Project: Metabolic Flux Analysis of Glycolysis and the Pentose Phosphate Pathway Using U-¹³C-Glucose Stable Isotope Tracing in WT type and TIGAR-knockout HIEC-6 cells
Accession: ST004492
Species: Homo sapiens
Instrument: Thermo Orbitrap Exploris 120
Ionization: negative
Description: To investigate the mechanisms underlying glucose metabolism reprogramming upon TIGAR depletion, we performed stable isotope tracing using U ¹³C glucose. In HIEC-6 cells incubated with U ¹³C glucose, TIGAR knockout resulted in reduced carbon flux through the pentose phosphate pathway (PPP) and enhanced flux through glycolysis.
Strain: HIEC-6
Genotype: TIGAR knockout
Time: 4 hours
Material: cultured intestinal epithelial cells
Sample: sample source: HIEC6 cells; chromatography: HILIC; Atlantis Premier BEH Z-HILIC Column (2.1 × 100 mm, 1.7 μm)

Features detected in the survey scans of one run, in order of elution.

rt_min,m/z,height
4.55,160.9355,1.7e6
4.55,118.9269,4.5e5
4.55,317.9768,3.6e5
4.55,555.0771,2.6e5
4.55,637.0803,2.0e5
4.55,159.9392,7.5e5
4.55,238.9128,5.0e5
4.55,413.0530,4.9e5
4.55,114.9493,4.6e5
4.55,495.0561,4.0e5
4.55,473.0740,2.6e5
4.55,172.9579,4.2e5
4.56,160.9355,1.5e6
4.56,195.9058,1.4e6
4.56,201.0255,1.1e6
4.56,305.0231,9.7e5
4.56,272.8832,8.1e5
4.56,114.9341,8.0e5
4.56,192.9114,5.5e5
4.56,469.0292,3.4e5
4.56,399.9796,2.8e5
4.56,577.0591,2.2e5
4.56,273.8831,1.9e5
4.56,316.9789,1.9e5
4.56,508.0096,1.7e5
4.56,177.9031,1.6e5
4.56,387.0261,6.5e5
4.56,481.9828,4.0e5
4.56,196.9027,2.2e5
4.56,656.9962,1.7e5
4.57,236.9528,4.3e5
4.57,551.0325,2.7e5
4.57,480.9851,2.3e5
4.57,134.8947,4.8e5
4.57,176.8954,3.3e5
4.57,142.9250,3.1e5
4.57,633.0354,1.8e5
4.57,410.9873,1.7e5
4.58,223.0200,7.4e5
4.58,142.0203,4.9e5
4.58,398.9819,1.6e5
4.58,152.9958,5.0e5
4.59,146.0652,6.5e5
4.59,563.0111,2.5e5
4.59,167.0438,6.9e5
4.59,481.0081,3.5e5
4.60,114.9493,4.3e5
4.60,286.1021,1.3e6
4.60,171.0064,9.5e5
4.60,209.1547,5.4e5
4.60,168.0431,5.4e5
4.60,480.1228,4.0e5
4.60,402.1646,1.4e6
4.60,195.0510,1.1e6
4.60,253.1445,2.9e5
4.60,562.1259,2.5e5
4.60,253.0094,2.5e5
4.60,399.0050,2.5e5
4.60,433.0553,2.4e5
4.60,492.0786,1.9e5
4.61,655.2227,7.3e5
4.61,375.1537,5.2e5
4.61,912.3255,3.7e5
4.61,257.0431,3.5e5
4.61,656.1080,2.9e5
4.61,259.0910,2.6e5
4.61,819.2290,2.5e5
4.61,574.1049,2.3e5
4.61,319.0912,2.3e5
4.61,595.2015,2.0e5
4.61,677.2045,1.9e5
4.61,374.0313,1.9e5
4.61,398.1197,1.4e6
4.61,573.2195,1.2e6
4.61,152.9959,1.0e6
4.61,78.9590,6.8e5
4.61,737.2259,5.8e5
4.61,319.1268,5.1e5
4.61,830.3224,4.2e5
4.61,175.0724,4.2e5
4.61,234.9989,3.5e5
4.61,299.1019,3.1e5
4.61,428.1092,2.6e5
4.61,243.0769,2.4e5
4.61,197.0220,2.2e5
4.61,170.0572,1.8e5
4.61,324.0831,1.7e5
4.61,852.3042,1.6e5
4.62,131.0462,1.4e6
4.62,378.1518,1.4e6
4.62,113.0357,4.1e5
4.62,299.0969,3.9e5
4.62,135.0299,2.3e5
4.62,292.0722,2.2e5
4.62,388.1490,2.1e5
4.62,165.0404,2.1e5
4.62,293.1757,2.0e5
4.62,228.0643,1.9e5
4.62,114.0197,1.8e5
4.62,78.9582,1.7e5
4.62,994.3283,1.7e5
4.62,171.0064,8.9e5
4.63,258.0707,1.3e6
4.63,72.0091,6.2e5
4.64,298.0310,2.1e5
4.64,444.0265,1.7e5
4.65,280.0204,1.6e5
4.65,234.0700,9.0e5
4.65,134.8947,6.5e5
4.65,232.0571,3.3e5
4.65,371.0379,2.3e5
4.65,203.0231,1.9e5
4.65,154.0622,1.4e6
4.65,281.0868,8.8e5
4.65,72.0091,8.5e5
4.65,219.9762,4.1e5
4.65,107.0454,3.5e5
4.65,144.0278,2.7e5
4.65,201.0493,2.6e5
4.65,395.0659,1.7e5
4.66,446.1515,4.5e5
4.66,265.9955,4.3e5
4.66,264.9976,2.8e5
4.66,477.0691,2.4e5
4.66,217.0638,1.8e5
4.66,458.1918,4.9e5
4.66,350.0445,2.6e5
4.67,186.0384,1.5e6
4.67,100.9336,4.4e5
4.67,220.9740,3.7e5
4.67,115.9207,3.6e5
4.67,144.9441,3.0e5
4.67,268.0415,2.0e5
4.67,514.0506,1.9e5
4.67,196.9295,1.6e5
4.67,163.9910,1.6e5
4.67,559.0720,1.6e5
4.67,189.0129,1.6e6
4.67,98.9491,2.1e5
4.68,432.0476,2.6e5
4.68,161.9940,4.1e5
4.69,176.8953,4.5e5
4.69,466.9828,1.6e5
4.69,134.8947,1.2e6
4.69,105.0387,3.3e5
4.69,266.9090,1.7e5
4.70,160.9362,2.8e5
4.71,117.9287,1.5e6
4.71,176.8953,6.4e5
4.72,272.8832,8.0e5
4.72,134.8947,1.4e6
4.72,161.0455,3.6e5
4.73,215.0328,5.0e5
4.73,239.0773,3.5e5
4.73,242.9602,2.3e5
4.73,279.9810,1.7e5
4.73,308.0988,1.7e5
4.73,203.0231,1.7e5
4.75,343.1235,7.4e5
4.75,203.0230,1.9e5
4.75,484.0895,1.7e5
4.75,154.0986,1.3e6
4.75,301.0766,1.3e6
4.75,136.8917,7.0e5
4.75,87.0563,3.5e5
4.75,180.0778,3.2e5
4.75,537.1904,2.0e5
4.75,402.0871,1.7e5
4.76,332.0399,1.2e6
4.76,172.1092,8.8e5
4.76,466.1750,3.7e5
4.76,238.0809,3.3e5
4.76,320.0840,3.1e5
4.76,274.0576,2.9e5
4.76,478.0770,2.3e5
4.76,462.1083,2.3e5
4.76,333.0377,2.0e5
4.76,617.2399,1.8e5
4.76,383.1685,1.6e5
4.76,154.0986,1.4e6
4.76,489.1250,1.2e6
4.76,298.1021,1.1e6
4.76,217.0963,5.5e5
4.76,314.0298,4.4e5
4.76,114.9493,4.0e5
4.76,199.0724,2.7e5
4.76,651.1777,1.9e5
4.77,317.0241,6.2e5
4.77,127.0513,5.1e5
4.77,460.1549,4.8e5
4.77,159.9392,4.5e5
4.77,168.9894,3.2e5
4.77,558.2151,2.3e5
4.77,280.0031,1.8e5
4.77,334.0353,4.5e5
4.77,380.1050,2.6e5
4.77,203.0230,1.9e5
4.78,570.2555,6.0e5
4.78,389.1258,2.6e5
4.78,284.9196,1.7e5
4.79,99.9258,4.0e5
4.79,117.9287,1.5e6
4.79,114.9341,6.9e5
4.79,118.9269,3.9e5
4.81,192.9114,8.1e5
4.81,176.8953,7.2e5
4.82,177.9031,2.4e5
4.83,117.9287,1.6e6
4.83,114.9341,7.2e5
4.83,271.0009,5.3e5
4.83,194.9091,3.6e5
4.83,118.9269,3.6e5
4.83,99.9257,3.4e5
4.83,469.0292,2.3e5
4.83,551.0323,1.8e5
4.83,136.8920,7.8e5
4.83,74.0247,1.7e5
4.84,480.9850,3.4e5
4.84,335.0895,1.9e5
4.84,253.0864,3.7e5
4.84,209.0601,2.0e5
4.84,201.0255,1.6e6
4.84,117.9287,1.5e6
4.84,136.8917,8.9e5
4.84,114.9341,6.7e5
4.84,135.8948,3.3e5
4.84,190.9860,2.5e5
4.84,316.9789,1.9e5
4.86,117.9287,1.5e6
4.86,114.9341,6.3e5
4.86,211.9292,1.6e5
4.86,235.9789,2.2e5
4.87,399.9796,2.9e5
4.88,114.9341,6.4e5
4.88,481.9827,5.0e5
4.88,118.9695,1.7e5
4.90,176.8953,5.7e5
4.90,398.9819,2.3e5
4.90,135.8948,3.6e5
4.91,176.8953,6.0e5
4.91,99.9258,3.3e5
4.92,117.9287,1.4e6
4.92,192.9114,7.0e5
4.93,194.9097,1.9e5
4.93,203.0231,2.7e5
4.93,120.0316,1.7e5
4.93,201.0255,1.7e6
4.93,190.9860,2.3e5
4.95,192.9114,6.9e5
4.96,292.0804,3.0e5
4.96,118.9269,3.7e5
4.96,203.0230,2.8e5
4.97,117.9287,1.3e6
4.97,135.8948,3.5e5
4.97,168.9893,2.8e5
4.98,114.9341,6.1e5
4.99,118.9269,3.4e5
4.99,211.9292,2.0e5
5.01,203.0230,3.2e5
5.01,214.0485,7.9e5
5.02,216.8538,9.9e5
5.02,78.9590,2.4e5
5.02,117.9287,1.5e6
5.02,196.9027,3.9e5
5.02,238.9688,2.3e5
5.02,130.0874,2.3e5
5.03,114.9341,7.2e5
5.04,152.9958,6.8e5
5.04,460.0579,1.8e5
5.04,296.0517,9.2e5
5.04,168.9893,3.3e5
5.04,266.9090,2.1e5
5.05,451.0865,1.6e6
5.05,140.0118,1.2e6
5.05,299.0262,6.5e5
5.05,314.9735,6.2e5
5.05,217.0587,6.2e5
5.05,78.9590,5.3e5
5.05,330.9874,4.1e5
5.05,277.9527,3.3e5
5.05,114.9493,2.8e5
5.05,533.0894,2.8e5
5.05,284.9196,2.8e5
5.05,521.9986,2.1e5
5.05,272.0075,2.0e5
5.05,351.9713,1.9e5
5.05,298.1296,1.8e5
5.05,688.1249,1.7e5
5.05,568.2051,9.3e5
5.05,152.9959,6.9e5
5.05,759.2442,4.0e5
5.05,311.9795,3.6e5
5.05,203.0230,3.4e5
5.05,329.9895,2.3e5
5.05,352.9691,2.0e5
5.05,556.1649,1.8e5
5.06,378.0547,2.2e5
5.06,353.9665,1.9e5
5.06,389.1259,1.6e5
5.06,201.0710,3.8e5
5.06,190.9860,2.7e5
5.06,137.8919,2.2e5
5.06,314.9302,1.6e5
5.07,158.9391,1.7e6
5.07,117.9287,1.6e6
5.07,136.8917,1.4e6
5.07,236.9528,1.0e6
5.07,135.8948,6.0e5
5.07,177.9031,2.9e5
5.07,273.8831,2.4e5
5.07,192.9114,9.6e5
5.07,176.8953,8.4e5
5.07,304.9791,4.9e5
5.07,114.9341,6.8e5
5.07,118.9269,3.9e5
5.07,521.9834,2.1e5
5.09,114.9341,6.2e5
5.10,191.9839,7.1e5
5.11,203.0231,3.7e5
5.12,114.9341,6.2e5
5.12,481.9828,3.7e5
5.12,202.0289,1.7e5
5.13,114.9342,6.2e5
5.13,236.9713,1.5e6
5.14,135.8948,4.8e5
5.15,168.9894,3.2e5
5.15,283.0286,2.5e5
5.16,117.9287,1.5e6
5.16,136.8917,1.3e6
5.16,211.9292,2.3e5
5.17,136.8917,1.4e6
5.17,118.9269,3.8e5
5.19,346.0558,2.4e5
5.21,114.9341,6.5e5
5.21,361.9962,2.5e5
5.21,238.9128,2.0e5
5.21,272.0888,1.6e5
5.21,192.9114,8.1e5
5.21,328.0585,5.0e5
5.21,78.9590,3.9e5
5.21,362.9939,2.1e5
5.21,350.0404,2.0e5
5.21,194.9092,2.7e5
5.22,136.8917,1.5e6
5.22,161.0455,2.8e5
5.22,163.0523,1.8e5
5.22,176.8953,6.7e5
5.23,664.1176,3.2e5
5.23,135.8948,5.7e5
5.23,132.9002,2.8e5
5.23,85.0043,1.8e5
5.23,669.1343,1.8e5
5.25,203.0231,3.6e5
5.26,217.0030,4.6e5
5.26,117.9287,1.4e6
5.26,136.8917,1.3e6
5.26,114.9341,6.5e5
5.28,176.8953,6.6e5
5.28,114.9341,6.5e5
5.28,719.0196,1.9e5
5.28,567.0524,1.8e5
5.28,644.0396,1.6e5
5.29,684.0842,3.2e5
5.29,672.1354,2.2e5
5.29,744.1062,1.7e5
5.29,662.1019,1.7e6
5.29,667.1187,9.8e5
5.29,550.0875,5.3e5
5.29,562.0358,3.5e5
5.30,100.9336,1.1e6
5.30,168.0278,5.1e5
5.30,167.9665,4.0e5
5.30,238.9401,2.0e5
5.30,184.9708,1.5e6
5.30,99.9258,1.4e6
5.31,149.0559,1.6e6
5.31,231.0986,1.4e6
5.31,831.1381,4.1e5
5.31,318.0766,2.1e5
5.31,331.0240,2.0e5
5.31,853.1189,1.8e5
5.31,836.1541,1.7e5
5.31,403.5556,1.7e5
5.31,414.0441,1.6e5
5.31,131.0453,7.8e5
5.31,83.9308,2.7e5
5.31,382.1216,2.6e5
5.31,303.0834,2.5e5
5.31,298.1297,2.4e5
5.31,553.9868,1.8e5
5.32,243.9764,1.3e6
5.32,201.9813,1.3e6
5.32,262.9846,1.2e6
5.32,132.0487,1.0e6
5.32,140.9843,7.9e5
5.32,225.9813,5.5e5
5.32,138.9493,5.0e5
5.32,198.9578,3.9e5
5.32,372.9959,3.5e5
5.32,563.0155,3.1e5
